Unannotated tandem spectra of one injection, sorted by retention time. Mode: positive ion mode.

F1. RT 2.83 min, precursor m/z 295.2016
strong (>30%): 295.2010
medium (5-30%): 204.9334 232.9282 250.9386
weak (<5%): 83.0861 84.9600 95.0859 105.0707 114.0925 121.1022 135.0933 137.0723 138.0803 151.0868 152.0958 158.9280 176.9381 186.9252 214.9206 222.9473 232.9070 263.1779

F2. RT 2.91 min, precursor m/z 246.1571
strong (>30%): 124.0870 205.1313
medium (5-30%): 178.1204 188.0051 197.0106 206.1349
weak (<5%): 174.0076 179.0001 179.1263 183.0154 204.0212 213.0233 246.1540

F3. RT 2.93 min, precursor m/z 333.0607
strong (>30%): 137.0234 273.0391
medium (5-30%): 255.1123 274.0426 288.0856
weak (<5%): 138.0284 223.0272 260.0912 275.0499 301.1228

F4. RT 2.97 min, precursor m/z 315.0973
strong (>30%): 217.0612
medium (5-30%): 130.1228 218.0644 315.0970
weak (<5%): 177.0549 297.1593

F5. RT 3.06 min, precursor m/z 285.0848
strong (>30%): 147.0441 188.0319 216.0270 285.0842
medium (5-30%): 98.0601 120.0421 121.0650 148.0475 217.0302 240.9097
weak (<5%): 81.0706 84.9603 91.0550 92.0480 93.0704 122.0692 147.1188 189.0365 222.9017 254.1768 268.1957

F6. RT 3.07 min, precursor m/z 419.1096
strong (>30%): 139.0390 166.0500
medium (5-30%): 110.0601 111.0441 138.0550 156.0768 167.0537 194.0451
weak (<5%): 95.0494 110.0725 122.0612 123.0442 140.0440 150.0569 193.0634 221.0593 287.0589 290.1406

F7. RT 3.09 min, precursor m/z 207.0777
strong (>30%): 84.9599 143.9970 166.0501
medium (5-30%): 102.9703 120.9809 125.9863 167.0535
weak (<5%): 149.0599 162.0076

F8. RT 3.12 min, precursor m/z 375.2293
strong (>30%): 375.2283
medium (5-30%): 190.1099
weak (<5%): 85.0292 95.0499 130.0514 147.0449 166.0513 175.0883 189.1035 191.1146 232.9304 336.1205

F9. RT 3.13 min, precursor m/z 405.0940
strong (>30%): 166.0500 194.0449
medium (5-30%): 95.0501 110.0601 138.0567 195.0513 195.1404 333.1330 334.1422
weak (<5%): 81.0705 123.0452 136.0629 149.0483 154.0510 167.0557 315.1254 351.1505 374.2248

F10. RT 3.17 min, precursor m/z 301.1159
strong (>30%): 230.1153 284.1853 301.1154
medium (5-30%): 84.9603 121.1024 138.0558 163.1135 231.1218 256.8860
weak (<5%): 86.0972 89.0605 91.0545 93.0709 107.0498 109.0659 119.0863 145.1022 173.0983 191.1086 236.9252 252.1616 254.9348

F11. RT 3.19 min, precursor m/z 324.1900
strong (>30%): 306.1670
medium (5-30%): 99.0927 166.0499 232.9298 250.1843 279.1384 287.0589 293.2217 307.1704
weak (<5%): 84.0453 84.9606 93.0705 95.0861 105.0708 121.0648 163.0407 165.0967 184.0751 248.1309 289.1496 306.1349 308.1509

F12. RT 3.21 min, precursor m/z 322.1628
strong (>30%): 304.1578 322.1624
medium (5-30%): 86.0977 113.0246 120.0827 128.1087 138.0569 139.0048 140.0729 157.0160 166.0890 278.2164 287.0597 288.0565 305.1618 306.0649 306.1732
weak (<5%): 107.0866 150.0570 166.0521 232.9303 258.1162

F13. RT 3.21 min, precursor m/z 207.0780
strong (>30%): 84.9598 143.9969 166.0500
medium (5-30%): 102.9703 120.9809 125.9863 167.0534
weak (<5%): 93.0699 109.0648 149.0599 162.0075

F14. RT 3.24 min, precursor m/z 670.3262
strong (>30%): 84.0809 153.1043 265.0859 448.2222 670.3256
medium (5-30%): 119.0503 120.0580 155.1200 184.1474 266.0937 275.2019 449.2302 462.2437 503.2711
weak (<5%): 89.0605 152.0726 161.9824 198.1628 203.9572 210.1633 474.2485 504.2763

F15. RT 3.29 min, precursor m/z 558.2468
strong (>30%): 231.1494 263.1390 393.2025
medium (5-30%): 232.1523 264.1460 309.0921 394.2057
weak (<5%): 140.0689 146.0618 152.0724 166.0513 208.1352 265.1006

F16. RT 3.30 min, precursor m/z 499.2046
strong (>30%): 499.2041
medium (5-30%): 89.0605 140.0694 184.0754 202.9155 446.1716 461.7988 477.1093
weak (<5%): 90.9768 259.0327 311.7003

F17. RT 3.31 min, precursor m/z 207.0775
strong (>30%): 84.9598 143.9969 166.0500
medium (5-30%): 102.9703 120.9808 125.9863 167.0534
weak (<5%): 93.0699 149.0598 162.0074

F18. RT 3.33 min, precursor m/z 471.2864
strong (>30%): 402.2277 403.2312
medium (5-30%): 225.0914 237.0912 239.1068 242.0977 307.1687 339.1959 367.1916 400.2134 471.2857
weak (<5%): 243.1046 257.1202 335.1703 340.2023 349.1789 368.1996 385.2015 402.1538

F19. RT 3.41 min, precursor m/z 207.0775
strong (>30%): 84.9598 143.9969 166.0500
medium (5-30%): 102.9703 120.9808 125.9863 167.0534
weak (<5%): 149.0599 162.0075

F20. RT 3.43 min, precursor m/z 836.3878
strong (>30%): 527.2791
medium (5-30%): 81.0706 168.0866 264.1443 270.1060 275.2042 287.0579 338.1821 356.1949 424.2546 458.2170 509.2755 528.2793 575.5117 576.5164 599.3064 638.3134 656.3382 674.3462 675.3458
weak (<5%): 79.0547 689.3354

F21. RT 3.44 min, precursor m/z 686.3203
strong (>30%): 155.1178 265.0855 493.2821 503.2637 521.2766
medium (5-30%): 84.0816 119.0491 120.0581 166.0513 229.2058 239.1873 257.1970 265.0595 266.0930 419.2035 448.2301 494.2936 504.2754 522.2806
weak (<5%): 98.0972 157.1355 505.2842

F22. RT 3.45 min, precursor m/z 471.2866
strong (>30%): 402.2278 403.2308
medium (5-30%): 225.0949 237.0947 239.1104 242.0975 307.1739 339.1946 367.1909 471.2841
weak (<5%): 195.0822 223.0790 257.1212 311.1782 349.1857 368.2006 384.2227 385.2086 404.2409

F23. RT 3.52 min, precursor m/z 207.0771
strong (>30%): 84.9598 143.9969 166.0500
medium (5-30%): 102.9703 120.9809 125.9863 167.0534 194.0449
weak (<5%): 149.0599 162.0076

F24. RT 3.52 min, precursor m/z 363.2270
strong (>30%): 113.0014 169.0289 276.1590 294.1696
medium (5-30%): 81.0711 93.0711 149.0260 149.1348 170.0318 232.1736 250.1847 277.1679 295.1795 344.2293 345.2293 346.1704
weak (<5%): 95.0864 97.0658 107.0864 159.1181 177.1295 251.1662

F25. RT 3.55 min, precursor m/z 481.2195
strong (>30%): 137.0598 277.1797 295.1899 351.2166
medium (5-30%): 81.0709 110.0725 111.0442 133.1032 135.1186 138.0647 147.1181 161.0982 175.1144 203.1826 231.1743 249.1852 278.1833 296.1987 352.2197 368.2812 369.2339
weak (<5%): 350.2743

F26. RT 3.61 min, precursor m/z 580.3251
strong (>30%): 184.0736 310.2059 468.3332 469.3447 580.3253
medium (5-30%): 104.1075 113.0013 230.1885 254.1772 302.9718 313.6701 328.2156 337.1405 378.4033 436.3126 486.3452 521.7595 574.7026

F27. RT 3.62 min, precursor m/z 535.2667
strong (>30%): 287.0547 423.2719 535.2653
medium (5-30%): 134.9833 287.0253 288.0578 299.0606 424.2752
weak (<5%): 80.9485 81.0707 89.0606 125.0965 167.0577 289.0620 367.2512 391.2471 405.2658 438.3241 447.3543

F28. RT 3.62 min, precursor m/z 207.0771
strong (>30%): 84.9598 143.9969 166.0500
medium (5-30%): 102.9703 120.9809 125.9863 167.0534
weak (<5%): 149.0599 162.0074

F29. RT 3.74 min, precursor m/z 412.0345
strong (>30%): 361.0235
medium (5-30%): 343.0187 362.0272 379.0335
weak (<5%): 81.0706 135.1181 325.0049 344.0219 360.9810

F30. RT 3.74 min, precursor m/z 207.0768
strong (>30%): 84.9598 166.0499
medium (5-30%): 102.9703 125.9862 143.9968 167.0534
weak (<5%): 120.9808 149.0598 162.0075

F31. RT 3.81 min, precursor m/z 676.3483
strong (>30%): 170.0999 529.2943 530.2975
medium (5-30%): 231.0436 272.1184 273.1244 277.2155 334.2187 351.2589 352.2372 409.2599 426.2672 427.2754 511.2847 512.2969 531.3043 583.3062 601.3148 640.3245
weak (<5%): 145.0627 165.1296 658.3484

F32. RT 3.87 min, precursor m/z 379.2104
strong (>30%): 254.1750
medium (5-30%): 255.1782 379.2097
weak (<5%): 81.0700 269.1736

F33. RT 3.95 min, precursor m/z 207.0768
strong (>30%): 84.9598 143.9969 166.0500
medium (5-30%): 102.9703 120.9809 125.9863 167.0535
weak (<5%): 149.0599 162.0075

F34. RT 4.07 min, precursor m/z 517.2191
strong (>30%): 405.2251
medium (5-30%): 277.1804 305.1075 349.2048 351.1916 406.2283 517.2153
weak (<5%): 81.0707 117.0708 134.9826 137.0608 143.0868 184.0738 201.1299 269.1103 271.0629 369.1997 403.1854 405.1766 423.2428 487.1838

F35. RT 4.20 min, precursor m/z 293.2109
strong (>30%): 81.0700 90.9776 91.0543 93.0709 95.0493 95.0856 105.0711 107.0854 109.1013 119.0858 133.1030 147.1168 275.2000 276.2079 293.2148
medium (5-30%): 79.0551 97.1022 121.1026 131.0871 145.1032 151.1138 159.1188

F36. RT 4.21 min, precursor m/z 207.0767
strong (>30%): 84.9599 143.9970 166.0500
medium (5-30%): 102.9703 120.9809 125.9863 167.0535
weak (<5%): 149.0599 162.0075

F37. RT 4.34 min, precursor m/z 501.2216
strong (>30%): 389.2300 501.2219
medium (5-30%): 134.9818 333.2081 390.2327 407.2472
weak (<5%): 81.0706 209.0199 293.2153 391.2415

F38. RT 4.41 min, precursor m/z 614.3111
strong (>30%): 296.1671 398.1870 467.2578 468.2607
medium (5-30%): 81.0710 168.0866 231.0472 270.1042 275.2044 297.1742 382.2477 399.1937 469.2755 539.2902 540.2917
weak (<5%): 89.0604 114.0383 119.0864 168.0736 216.0591 255.0828 264.1452

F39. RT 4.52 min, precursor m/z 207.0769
strong (>30%): 84.9598 143.9969 166.0500
medium (5-30%): 102.9703 120.9808 125.9863 167.0534
weak (<5%): 149.0599 162.0074 167.0131

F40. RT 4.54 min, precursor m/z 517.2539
strong (>30%): 405.2612
medium (5-30%): 134.9818 147.0443 406.2643 517.2521
weak (<5%): 81.0704 140.0693 349.2419 405.1850 407.2752 423.2759

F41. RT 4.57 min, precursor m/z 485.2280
strong (>30%): 373.2350
medium (5-30%): 134.9818 179.1453 374.2389 375.2505 469.2331 485.2261
weak (<5%): 79.0548 81.0707 83.0861 91.0549 93.0705 95.0864 107.0865 119.0867 121.1019 133.1025 317.2124 391.2531 392.2546

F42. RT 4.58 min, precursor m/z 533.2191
strong (>30%): 351.1842 365.2003 383.2106 487.1763 519.2025 533.2208
medium (5-30%): 184.0762 186.9682 287.0602 333.1732 347.2640 352.1892 353.2056 369.1967 384.2135 421.3022 422.3050 459.1925 469.1744 488.1894 501.2025 520.2054

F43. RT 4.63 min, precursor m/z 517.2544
strong (>30%): 405.2616 517.2541
medium (5-30%): 134.9819 140.0699 176.9944 209.0218 349.2367 406.2642 423.2724 424.2828 485.2355 499.2516
weak (<5%): 81.0707 83.0860 95.0862 107.0863 109.1019 350.2425 405.2098 486.2398

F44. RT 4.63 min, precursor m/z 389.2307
strong (>30%): 389.2302
medium (5-30%): 149.0235 349.1691
weak (<5%): 81.0341 121.0658 166.0524 167.0341 193.1224 224.1673 225.1507 229.0769 255.0930 269.1107 331.1587 334.1510 348.2172 350.1785 358.2035 367.1471 367.1822 385.1591

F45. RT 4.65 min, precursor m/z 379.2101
strong (>30%): 219.0994 379.2146
medium (5-30%): 81.0705 135.0428 220.1049 269.1768
weak (<5%): 93.0705 95.0866 104.0513 105.0711 107.0867 159.1196 161.0283 207.1006 215.1559 249.2241 254.1782 263.1409 292.8550 293.1422 331.1924

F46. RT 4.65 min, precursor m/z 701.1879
strong (>30%): 147.0441
medium (5-30%): 119.0492 148.0474 181.0495 331.0807 371.1127 372.1154
weak (<5%): 91.0552 320.9727 332.0838 573.4898

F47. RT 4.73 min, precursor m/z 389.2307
strong (>30%): 149.0235 389.2301
medium (5-30%): 167.0343 193.1251 213.0828 229.0779 255.0903 267.0904 269.1058 285.1010 331.1634 349.1701 355.1917 367.1789
weak (<5%): 81.0707 95.0863 135.0818 231.0937 251.0983 305.2148 358.2421 368.1907

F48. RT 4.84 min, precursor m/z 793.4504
strong (>30%): 437.1936
medium (5-30%): 379.2458 438.1969
weak (<5%): 380.2491 439.2002

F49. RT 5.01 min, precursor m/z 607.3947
strong (>30%): 315.1929
medium (5-30%): 119.0856 316.1965
weak (<5%): 81.0703 89.0605 95.0862 133.0867 315.1582 337.2786

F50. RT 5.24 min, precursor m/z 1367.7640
strong (>30%): 134.9818 471.2484
medium (5-30%): 337.2735 338.2769 359.2560 472.2516
weak (<5%): 81.0701 95.0856 109.1012

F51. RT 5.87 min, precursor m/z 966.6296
strong (>30%): 259.1690
medium (5-30%): 203.1065 219.1015 219.1782 259.1439 260.1723
weak (<5%): 163.0410 259.1316

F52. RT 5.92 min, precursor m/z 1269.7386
strong (>30%): 607.2917 608.2947
medium (5-30%): 547.2703 548.2731
weak (<5%): 460.2242 461.2325 609.2976

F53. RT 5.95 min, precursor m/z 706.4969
strong (>30%): 383.1409 439.2034 495.2659 551.3284 607.3913 663.4541
medium (5-30%): 327.0778 384.1439 440.2067 496.2693 552.3317 576.5073 577.5096 608.3948 664.4572
weak (<5%): 81.0701 95.0856 328.0810 497.2719 553.3335 609.3979 665.4598

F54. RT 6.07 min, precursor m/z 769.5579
strong (>30%): 288.1591 334.1648 352.1758
medium (5-30%): 242.1540 243.1411 260.1645 262.2530 270.1484 289.1654 306.1697 307.1762 316.1543 335.1679 353.1796 408.2382 409.2410
weak (<5%): 261.1510 261.1736 298.1435 317.1585 362.2349 390.2356

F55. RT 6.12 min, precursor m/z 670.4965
strong (>30%): 208.1333 210.0764 250.1438 251.1469 294.1331
medium (5-30%): 164.0710 182.0814 209.1364 228.0907 238.1442 266.1386 284.1493 305.2111 306.2126 312.1438 326.1593 350.2026 396.2749 424.2708 456.2950 610.4658 611.4702

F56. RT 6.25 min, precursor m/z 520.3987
strong (>30%): 250.1437 278.1386 520.4001
medium (5-30%): 149.0963 163.1121 190.1226 191.1068 209.1174 232.1335 250.1193 251.1475 279.1426 296.1491 408.2747
weak (<5%): 121.1024 173.0980 192.1125 208.1368 233.1409 447.3527

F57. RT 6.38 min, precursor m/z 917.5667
strong (>30%): 137.0596 503.2448 521.2556 551.2651 552.2700 565.2438 579.2578 580.2643 581.2733 639.2816 640.2883 917.5754
medium (5-30%): 277.1794 465.2386 480.2594 504.2557 547.2451 553.2872 566.2457 607.2678 641.2980 886.5754

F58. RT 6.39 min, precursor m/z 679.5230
strong (>30%): 177.0548
medium (5-30%): 145.0286 178.0611 251.1436 262.2564 335.1965 439.2021 465.3321 495.2653 549.4866 550.4910 551.3272 607.3917 645.4706 663.4675
weak (<5%): 81.0707 95.0865 97.1019 109.1021 336.2042 383.1476 447.3565

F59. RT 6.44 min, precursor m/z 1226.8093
strong (>30%): 259.1692
medium (5-30%): 203.1068 219.1018 219.1745 260.1725
weak (<5%): 163.0391 204.1105 261.1750

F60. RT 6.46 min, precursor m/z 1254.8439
strong (>30%): 259.1697
medium (5-30%): 163.0409 191.0119 203.1100 219.1054 219.1784 260.1745 793.8710 822.8478
weak (<5%): 89.8656 137.0000 315.1216 336.9638 408.2432 422.7307

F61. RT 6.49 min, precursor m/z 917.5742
strong (>30%): 503.2446 565.2458 579.2610 580.2655 621.2726 639.2809 640.2871 917.5813
medium (5-30%): 465.2304 504.2465 521.2538 551.2649 552.2705 561.2607 566.2461 581.2764 589.2571 607.2540 608.2693 622.2743 641.2986 885.5690

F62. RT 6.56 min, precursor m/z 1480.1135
strong (>30%): 533.2549 534.2577 592.2688 593.2754 594.2794 871.5741 872.5765
medium (5-30%): 459.2180 460.2328 461.2399 535.2711 539.2424 595.2931 873.5814
weak (<5%): 492.2598 533.1766 540.2537 575.5109

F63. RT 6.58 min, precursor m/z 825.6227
strong (>30%): 288.1590 334.1646 352.1759
medium (5-30%): 242.1536 243.1411 260.1643 261.1514 270.1490 289.1670 306.1696 316.1543 335.1680 353.1790
weak (<5%): 215.1447 226.1258 244.1727 272.1682 298.1488 307.1776 317.1624 447.3548 464.3132

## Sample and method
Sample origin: Zea mays
Acquired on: Q-Exactive
Preparation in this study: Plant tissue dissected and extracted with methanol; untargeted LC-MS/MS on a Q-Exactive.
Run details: extract: methanol; material: corn plant tissue; treatment: untreated control
Study: Corn-Bacillus Interaction V
Tags: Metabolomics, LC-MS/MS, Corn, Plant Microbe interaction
